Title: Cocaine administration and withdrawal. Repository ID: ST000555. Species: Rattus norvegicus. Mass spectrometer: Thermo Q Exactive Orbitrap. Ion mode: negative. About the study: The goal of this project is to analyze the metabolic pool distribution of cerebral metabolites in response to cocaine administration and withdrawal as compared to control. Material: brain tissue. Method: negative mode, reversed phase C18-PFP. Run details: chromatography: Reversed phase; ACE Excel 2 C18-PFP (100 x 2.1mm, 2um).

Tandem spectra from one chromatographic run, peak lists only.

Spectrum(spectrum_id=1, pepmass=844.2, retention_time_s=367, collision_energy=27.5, masses=[695.5, 697.4, 721.6, 723.5, 724.5, 767.5, 780.5, 782.4, 792.4, 793.5], heights=[64, 362, 48, 887, 145, 97, 76, 999, 922, 334])

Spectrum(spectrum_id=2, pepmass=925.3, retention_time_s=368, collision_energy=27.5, masses=[487.2, 488.2, 494.4, 663.2, 664.2, 837.3, 838.1, 863.5, 864.2, 903.5], heights=[91, 17, 34, 326, 61, 999, 212, 19, 27, 88])

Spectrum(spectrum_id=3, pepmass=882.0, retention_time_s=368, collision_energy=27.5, masses=[578.2, 596.0, 602.3, 603.4, 660.5, 733.4, 759.5, 760.2, 818.4, 819.4], heights=[90, 92, 112, 97, 99, 292, 140, 92, 999, 178])

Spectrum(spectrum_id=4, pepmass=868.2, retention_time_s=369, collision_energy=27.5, masses=[285.3, 721.4, 745.4, 747.4, 748.5, 791.3, 792.5, 793.4, 806.5, 848.5], heights=[16, 332, 16, 351, 82, 81, 34, 16, 999, 13])

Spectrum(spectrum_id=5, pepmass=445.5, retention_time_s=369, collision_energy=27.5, masses=[191.0, 192.1, 295.2, 313.3, 314.3, 331.4, 415.3, 416.3, 427.4, 428.4], heights=[104, 14, 59, 999, 236, 33, 333, 118, 123, 47])

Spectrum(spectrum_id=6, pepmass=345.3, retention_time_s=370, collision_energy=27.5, masses=[313.2, 314.2, 327.4, 331.2, 332.3], heights=[999, 206, 14, 49, 11])

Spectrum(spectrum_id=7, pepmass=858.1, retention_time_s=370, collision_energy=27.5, masses=[279.2, 297.1, 390.7, 415.4, 417.2, 553.0, 571.3, 576.1, 578.4, 795.6], heights=[412, 546, 344, 628, 353, 999, 520, 880, 360, 396])

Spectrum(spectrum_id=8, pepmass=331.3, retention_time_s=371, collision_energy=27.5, masses=[313.3, 314.3, 331.2], heights=[999, 170, 29])

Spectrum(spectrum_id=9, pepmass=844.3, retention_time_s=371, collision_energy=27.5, masses=[697.5, 723.5, 724.5, 753.4, 767.5, 768.5, 782.0, 782.7, 792.4, 793.5], heights=[417, 999, 202, 47, 129, 22, 69, 872, 43, 19])

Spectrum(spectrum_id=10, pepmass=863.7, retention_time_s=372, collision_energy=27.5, masses=[540.1, 541.2, 690.3, 701.7, 702.6, 708.3, 822.0, 823.5, 824.4, 852.2], heights=[999, 267, 309, 755, 350, 507, 262, 460, 408, 267])

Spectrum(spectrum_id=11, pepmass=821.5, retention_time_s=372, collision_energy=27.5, masses=[659.5, 660.6, 670.0, 699.4, 701.5, 731.5, 732.7, 757.8, 768.6], heights=[999, 124, 14, 18, 45, 56, 10, 11, 11])

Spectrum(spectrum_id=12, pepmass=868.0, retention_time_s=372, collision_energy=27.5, masses=[527.3, 566.7, 704.6, 719.6, 721.4, 747.5, 792.5, 804.4, 806.3, 837.2], heights=[276, 325, 387, 411, 387, 292, 345, 999, 653, 273])

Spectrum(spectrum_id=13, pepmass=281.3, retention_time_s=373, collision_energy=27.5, masses=[150.1, 151.0, 183.2, 235.9, 237.0, 245.3, 262.2, 263.3, 264.3, 281.2], heights=[51, 46, 40, 40, 109, 49, 332, 874, 146, 999])

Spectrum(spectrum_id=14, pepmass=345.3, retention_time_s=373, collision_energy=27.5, masses=[313.3, 314.3, 327.3, 331.3, 332.3], heights=[999, 236, 13, 50, 11])

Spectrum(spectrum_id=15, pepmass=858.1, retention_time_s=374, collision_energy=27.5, masses=[255.3, 297.1, 303.2, 391.2, 392.3, 552.7, 553.4, 554.4, 571.4, 601.3], heights=[299, 107, 184, 563, 136, 130, 999, 181, 233, 162])

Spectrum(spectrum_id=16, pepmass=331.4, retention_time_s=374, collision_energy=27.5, masses=[313.3, 314.3, 331.3], heights=[999, 226, 44])

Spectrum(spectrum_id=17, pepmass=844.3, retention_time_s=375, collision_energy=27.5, masses=[697.5, 723.5, 724.5, 753.4, 767.4, 768.6, 782.5, 826.4], heights=[393, 958, 179, 30, 104, 11, 999, 15])

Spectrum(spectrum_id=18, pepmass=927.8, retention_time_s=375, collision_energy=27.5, masses=[487.2, 663.3, 664.1, 764.8, 837.0, 837.9, 838.8, 863.5, 864.5, 896.0], heights=[155, 434, 194, 212, 211, 999, 124, 112, 193, 160])

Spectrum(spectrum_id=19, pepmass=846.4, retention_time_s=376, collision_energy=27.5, masses=[697.4, 698.6, 723.4, 724.5, 725.5, 767.5, 768.5, 782.5, 783.5, 784.4], heights=[447, 286, 999, 843, 202, 131, 70, 945, 633, 15])

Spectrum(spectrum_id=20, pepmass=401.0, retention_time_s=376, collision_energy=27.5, masses=[188.9, 294.9, 296.0, 400.9], heights=[12, 778, 33, 999])

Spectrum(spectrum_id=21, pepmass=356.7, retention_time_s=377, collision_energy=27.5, masses=[224.9, 226.8, 265.1, 269.5, 294.9, 306.1, 310.9, 311.9, 312.7, 340.9], heights=[21, 19, 18, 25, 999, 49, 125, 320, 728, 32])

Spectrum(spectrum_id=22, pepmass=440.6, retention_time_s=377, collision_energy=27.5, masses=[334.8, 377.9, 378.6, 396.1, 397.0, 398.1, 400.9, 401.9, 419.0, 422.0], heights=[70, 48, 146, 12, 21, 15, 999, 37, 26, 12])

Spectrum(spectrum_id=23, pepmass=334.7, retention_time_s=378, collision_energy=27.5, masses=[294.9, 295.9], heights=[999, 40])

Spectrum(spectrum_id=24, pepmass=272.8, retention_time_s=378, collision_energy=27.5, masses=[228.9, 246.5, 254.1, 255.0], heights=[999, 14, 10, 17])

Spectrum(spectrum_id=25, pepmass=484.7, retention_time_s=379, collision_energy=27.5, masses=[401.0, 440.8, 441.9, 454.0, 459.0, 461.7, 462.8, 465.4, 466.2, 467.0], heights=[29, 999, 32, 27, 28, 40, 28, 23, 25, 35])

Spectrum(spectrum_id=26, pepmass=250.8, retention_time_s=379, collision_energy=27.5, masses=[189.0, 205.6, 206.7, 218.6, 220.0, 223.0, 232.5, 233.2, 235.2, 236.4], heights=[263, 154, 999, 119, 67, 85, 136, 274, 93, 85])

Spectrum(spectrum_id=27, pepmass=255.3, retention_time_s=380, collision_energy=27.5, masses=[183.2, 196.0, 210.4, 211.2, 223.0, 236.0, 236.9, 238.1, 240.2, 255.6], heights=[79, 73, 115, 61, 73, 116, 999, 163, 86, 168])

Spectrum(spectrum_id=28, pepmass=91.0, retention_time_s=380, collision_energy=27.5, masses=[59.0, 71.0, 88.9, 91.0], heights=[76, 70, 18, 999])

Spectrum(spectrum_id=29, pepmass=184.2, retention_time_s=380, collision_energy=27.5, masses=[69.0, 89.0, 135.1, 138.9, 140.0, 141.0, 151.0, 155.0, 165.0, 166.1], heights=[110, 492, 74, 999, 181, 150, 69, 122, 454, 71])

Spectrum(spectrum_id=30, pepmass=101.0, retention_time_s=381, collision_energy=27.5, masses=[57.0, 73.0, 101.0], heights=[218, 15, 999])
